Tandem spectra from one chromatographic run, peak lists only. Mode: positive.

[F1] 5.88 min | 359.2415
97.0665,42; 123.0829,67; 139.0093,43; 145.0999,44; 171.0329,41; 195.0684,31; 203.0589,29; 315.1990,31; 359.2407,1000

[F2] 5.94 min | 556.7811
119.0847,51; 121.0663,47; 123.0439,104; 137.0569,82; 179.0687,53; 181.0834,148; 189.1722,52; 195.1017,154; 196.1021,50; 207.1761,69; 209.0775,61; 211.0944,60; 237.1125,70; 295.1519,92; 353.1913,49; 387.7129,53; 412.7242,72; 475.2494,63; 489.2673,48; 496.7517,82; 497.2491,142; 511.2956,62; 524.7801,1000; 525.2841,516; 525.7853,290; 526.2878,59; 526.7803,59; 556.7823,63

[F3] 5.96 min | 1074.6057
120.0812,60; 245.1299,47; 342.1858,94; 374.2154,94; 455.2834,47; 461.2619,65; 489.2478,211; 490.2577,59; 560.3246,60; 588.3199,283; 589.3198,96; 701.4034,168; 702.4017,131; 733.4421,47; 784.4445,75; 848.4423,201; 849.4402,140; 897.5293,53; 933.5367,108; 961.4343,65; 961.5207,356; 962.5201,194; 984.5965,67; 1010.6074,103; 1011.6149,84; 1046.5990,65; 1047.6068,47; 1074.5975,1000

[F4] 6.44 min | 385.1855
85.0664,56; 95.0847,61; 105.0690,75; 119.0855,74; 121.1010,83; 123.0439,138; 123.0815,45; 124.0845,80; 133.0661,1000; 134.0698,126; 135.0824,59; 157.0160,51; 164.0771,53; 165.0558,44; 181.0850,55; 197.0808,47; 237.1120,57; 255.1227,59; 256.1268,45; 311.1422,71

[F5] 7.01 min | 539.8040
86.0963,72; 121.0660,53; 123.0437,80; 133.1032,51; 149.1325,59; 181.0804,55; 195.1037,83; 197.0798,76; 221.1152,53; 223.0941,64; 235.1339,64; 237.1072,82; 238.1121,52; 267.1188,68; 293.1419,53; 345.2361,53; 356.1792,57; 363.6894,50; 395.7290,78; 412.7235,81; 419.7343,96; 420.2425,82; 469.2662,120; 476.2901,61; 525.8115,157; 526.3011,135; 537.3910,77; 539.8045,1000

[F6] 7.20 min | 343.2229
81.0718,50; 95.0876,81; 123.0427,157; 133.1043,69; 165.0486,85; 177.0571,49; 255.1236,56; 341.2656,142; 343.2240,1000

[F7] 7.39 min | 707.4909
123.0421,41; 237.1094,23; 267.1231,23; 293.1382,25; 335.1815,25; 343.2305,24; 371.1778,22; 600.3585,23; 705.3273,24; 707.4899,1000

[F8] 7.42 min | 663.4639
123.0417,26; 125.0624,21; 139.0764,26; 153.0524,25; 157.0197,23; 177.0844,24; 181.0836,48; 195.1008,21; 197.0801,30; 253.1036,23; 311.1510,27; 325.1612,21; 351.1783,26; 385.1845,20; 660.4072,19; 663.4664,1000

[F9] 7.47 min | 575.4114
123.0421,40; 195.1004,40; 197.0776,32; 237.1116,62; 269.1377,54; 295.1173,26; 575.4130,1000

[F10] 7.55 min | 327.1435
85.1014,143; 95.0161,186; 105.0689,153; 131.0056,182; 179.0663,176; 183.0649,171; 184.2058,151; 186.2211,1000; 187.2282,208; 197.0815,143; 235.1320,217; 237.1073,217; 303.1860,147; 325.1686,141

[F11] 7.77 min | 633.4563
123.0430,100; 164.0824,48; 183.0620,41; 211.1005,56; 237.1105,55; 271.1174,56; 283.1201,42; 335.1812,42; 353.2334,87; 631.4562,93; 633.4556,1000

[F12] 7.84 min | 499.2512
123.0436,555; 125.0971,211; 137.0579,447; 139.0738,302; 165.0531,402; 179.0700,249; 179.1024,208; 181.0832,890; 193.0862,524; 195.1004,323; 197.0781,677; 223.0944,323; 235.1330,215; 237.1096,1000; 251.1243,213; 253.1434,280; 269.1326,227; 295.1531,488; 305.1559,230; 307.1506,218; 309.1705,299; 311.1475,313; 325.1625,359; 353.1990,208; 367.1746,266; 497.2484,220; 497.3608,227; 499.2498,256

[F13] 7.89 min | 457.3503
121.0635,66; 123.0436,123; 137.0569,141; 159.1172,54; 165.0876,54; 179.0700,60; 181.0849,110; 193.0881,68; 197.0803,115; 203.1854,67; 209.0817,57; 235.1318,68; 237.1113,116; 239.1224,55; 251.1139,46; 253.1095,60; 331.2185,57; 455.1938,45; 455.2192,60; 457.3514,1000

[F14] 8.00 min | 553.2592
97.0674,37; 123.0435,44; 123.0831,59; 137.0555,49; 164.0786,42; 165.0540,34; 175.0358,34; 181.0854,83; 193.0830,49; 197.0812,52; 209.0773,77; 221.1132,46; 223.0933,48; 235.1285,37; 237.1140,75; 239.0887,38; 251.1281,55; 253.1126,63; 267.1309,38; 293.1360,56; 295.1520,82; 307.1547,43; 309.1305,35; 323.1568,36; 551.2640,66; 551.3647,48; 551.6359,39; 553.2576,1000

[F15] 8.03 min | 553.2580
111.0717,34; 123.0433,143; 123.0799,46; 137.0606,52; 181.0873,67; 193.0852,50; 195.0988,79; 209.0800,51; 211.0955,70; 221.1152,77; 223.0924,70; 235.0931,45; 237.1100,64; 245.1176,39; 251.1273,66; 253.1105,68; 255.1208,36; 269.1389,40; 281.1422,43; 307.1550,54; 311.1423,44; 381.1888,36; 419.1889,112; 550.3618,40; 551.2635,75; 551.3724,77; 553.2572,1000

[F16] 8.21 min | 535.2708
123.0390,36; 137.0566,32; 165.0880,22; 169.0872,21; 175.0273,22; 181.0866,42; 193.0867,23; 195.0994,22; 197.0807,37; 207.1014,20; 209.0824,26; 211.0938,21; 221.1161,26; 223.0944,28; 235.1293,42; 237.1124,59; 251.1317,23; 255.1199,61; 275.1680,20; 307.1501,23; 311.1503,21; 404.1872,22; 463.2907,28; 476.2590,53; 507.2881,20; 533.2593,22; 533.3646,38; 535.2724,1000

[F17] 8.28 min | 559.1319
111.0860,22; 123.0419,79; 137.0590,33; 163.0761,24; 181.0855,69; 193.0835,47; 195.1011,38; 209.0827,32; 221.1149,22; 223.0959,25; 237.1111,55; 251.1273,23; 253.1407,30; 255.1235,29; 275.1613,23; 283.0470,28; 283.1169,26; 295.1511,36; 301.0605,32; 301.2049,48; 311.1461,30; 351.1806,25; 357.0643,46; 557.2523,30; 557.3108,34; 557.3795,21; 557.4208,25; 559.1308,1000

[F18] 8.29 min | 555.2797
73.0466,295; 123.0429,845; 135.0826,240; 163.0728,335; 179.0706,583; 193.0828,452; 197.0774,383; 209.0800,540; 223.0665,1000; 223.0947,333; 224.0663,258; 225.0444,987; 237.1087,760; 251.1253,308; 281.0549,433; 285.0113,542; 293.1360,243; 295.1545,875; 299.0624,975; 300.0635,302; 301.0601,288; 309.1391,323; 311.1484,272; 325.1640,312; 351.1791,295; 355.0729,618; 356.0703,405; 553.2756,350

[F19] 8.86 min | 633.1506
123.0422,91; 137.0582,34; 138.0659,18; 181.0828,28; 183.0659,19; 193.0849,20; 195.1016,53; 197.0820,39; 209.0820,26; 211.0938,36; 225.0556,25; 237.1107,49; 253.1401,23; 255.1206,34; 269.1381,19; 271.1148,21; 283.0581,19; 295.1509,25; 313.1614,21; 323.1460,20; 329.1592,63; 329.2422,25; 355.0739,34; 357.0743,29; 501.2639,22; 631.3195,53; 631.3958,25; 633.1497,1000

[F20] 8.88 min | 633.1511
123.0434,184; 137.0568,86; 179.1038,58; 181.0848,85; 183.0642,41; 193.0850,72; 197.0827,83; 205.0879,50; 209.0718,66; 209.1187,64; 226.9562,48; 233.1151,40; 237.1128,44; 239.1256,59; 251.1247,48; 253.1017,56; 255.1192,65; 295.1505,59; 309.1694,41; 311.1471,57; 323.1491,74; 325.1629,78; 329.1564,102; 329.2461,50; 355.0726,48; 357.0694,65; 631.3317,65; 633.1522,1000

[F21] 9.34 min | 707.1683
80.9505,27; 123.0442,59; 137.0581,33; 181.0867,48; 184.8882,32; 193.0879,27; 197.0802,84; 207.0997,24; 209.0811,22; 225.0475,27; 235.1342,33; 237.1081,38; 267.1244,34; 269.1335,25; 291.1210,28; 291.1570,27; 293.1416,23; 295.1529,27; 299.0619,31; 301.0613,32; 311.1490,28; 323.1521,36; 329.1594,29; 335.1810,28; 355.0680,23; 423.2073,22; 705.3752,28; 707.1672,1000

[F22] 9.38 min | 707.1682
123.0422,169; 135.0771,30; 137.0589,56; 177.0869,29; 179.0674,27; 181.0892,28; 193.0840,54; 195.1026,69; 197.0786,75; 211.0921,38; 221.1162,28; 226.9526,30; 237.1114,57; 251.1307,30; 267.1244,55; 271.1159,36; 295.1525,94; 311.1500,48; 329.1588,36; 343.1783,30; 356.0697,40; 367.1729,78; 369.1845,34; 385.1792,51; 407.2013,44; 703.4905,28; 705.3775,39; 707.1703,1000

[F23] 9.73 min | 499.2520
123.0426,852; 137.0579,345; 164.0795,186; 165.0537,188; 177.0901,232; 179.0712,262; 181.0856,454; 193.0845,331; 195.0989,406; 197.0790,205; 207.1017,162; 209.0779,265; 223.0951,184; 235.1335,267; 237.1126,1000; 239.1236,146; 251.1259,374; 253.1068,210; 253.1412,215; 255.1192,265; 267.1229,248; 295.1531,242; 309.1658,254; 311.1482,169; 325.1626,211; 351.1774,169; 497.2693,207; 499.2575,228

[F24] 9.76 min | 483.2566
123.0426,811; 137.0578,461; 163.0735,188; 165.0528,170; 177.0905,165; 179.0689,567; 179.1074,163; 181.0840,574; 193.0835,253; 195.0996,355; 209.0799,227; 211.0947,185; 221.1151,234; 223.0948,212; 235.1311,157; 237.1117,1000; 251.1247,222; 253.1409,143; 277.1446,137; 279.1598,165; 293.1436,134; 295.1525,618; 296.1581,177; 311.1470,180; 335.1830,165; 351.1830,146; 481.2642,259; 483.2532,339

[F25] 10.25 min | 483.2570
123.0426,762; 137.0574,352; 179.0687,365; 181.0851,602; 193.0857,229; 195.0995,557; 197.0782,188; 209.0811,341; 221.1141,177; 223.0943,160; 235.1310,431; 237.1110,1000; 239.0899,143; 251.1269,330; 253.1413,170; 267.1212,144; 277.1424,170; 279.1243,179; 291.1576,163; 293.1377,297; 295.1530,732; 309.1678,177; 311.1445,260; 351.1781,253; 353.1956,223; 481.2414,254; 481.2687,307; 483.2584,431

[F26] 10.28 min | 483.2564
123.0424,728; 137.0573,161; 163.0732,142; 177.0885,181; 179.0692,409; 181.0851,553; 193.0848,344; 195.1009,636; 197.0788,196; 209.0809,251; 221.1150,169; 223.0948,228; 235.0965,150; 235.1301,340; 237.1105,1000; 251.1265,199; 253.1082,149; 255.1209,153; 267.1234,170; 293.1714,172; 295.1521,709; 296.1553,162; 311.1474,199; 351.1746,142; 353.1938,230; 423.2331,145; 481.2410,341; 483.2521,308

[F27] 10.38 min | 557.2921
123.0425,904; 137.0579,453; 163.0745,176; 165.0523,310; 177.0918,192; 179.0685,322; 181.0846,727; 193.0829,384; 195.0999,467; 197.0804,526; 209.0801,201; 216.9220,199; 223.0947,273; 235.1326,358; 237.1105,1000; 251.1266,389; 253.1410,286; 255.1211,363; 267.1193,193; 283.1142,182; 295.1502,809; 311.1460,335; 313.1652,201; 353.1903,193; 369.1869,209; 427.2355,193; 555.2769,358; 557.2880,297

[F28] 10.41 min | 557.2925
123.0435,816; 137.0598,270; 158.9646,214; 179.0706,213; 181.0848,1000; 183.0633,202; 193.0845,322; 195.0984,501; 197.0800,405; 209.0788,218; 223.0948,327; 235.1314,269; 237.1103,695; 251.1261,418; 253.1063,180; 253.1425,210; 255.1211,343; 269.1349,209; 293.1350,193; 295.1521,449; 307.1519,309; 309.1706,241; 311.1485,519; 351.1839,219; 353.1973,182; 555.2656,207; 555.3135,275; 557.2934,325

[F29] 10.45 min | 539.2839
123.0421,562; 137.0581,295; 163.0748,217; 177.0887,240; 179.0686,370; 181.0838,753; 193.0831,311; 195.1013,629; 197.0787,213; 200.9544,251; 209.0791,256; 223.0944,358; 235.1320,440; 237.1118,1000; 251.1255,232; 265.1061,225; 277.1416,252; 282.2814,281; 293.1391,351; 293.1719,235; 295.1541,507; 297.1332,222; 323.1508,228; 337.1643,208; 351.1814,301; 353.1982,224; 537.2642,284; 539.2839,517

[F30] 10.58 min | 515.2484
123.0431,917; 137.0583,485; 179.0678,320; 181.0859,440; 183.0638,245; 193.0872,385; 195.0984,393; 197.0805,381; 207.0957,194; 209.0810,431; 211.0928,268; 223.0972,212; 235.1309,245; 237.1103,1000; 239.1252,217; 251.1289,295; 253.1057,187; 253.1408,248; 255.1208,332; 267.1223,375; 269.1329,204; 271.1209,242; 295.1524,327; 309.1690,205; 311.1472,214; 325.1612,351; 381.1875,191; 513.2671,287

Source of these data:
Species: Rhinoceros unicornis
Mass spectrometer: maXis
Study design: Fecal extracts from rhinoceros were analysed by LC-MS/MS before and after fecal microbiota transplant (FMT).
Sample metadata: method: maXis C18 UHPLC positive; material: feces; extract: methanol
Project: SD Zoo - Rhino FMT - Maxis
Tags: Rhino, fecal
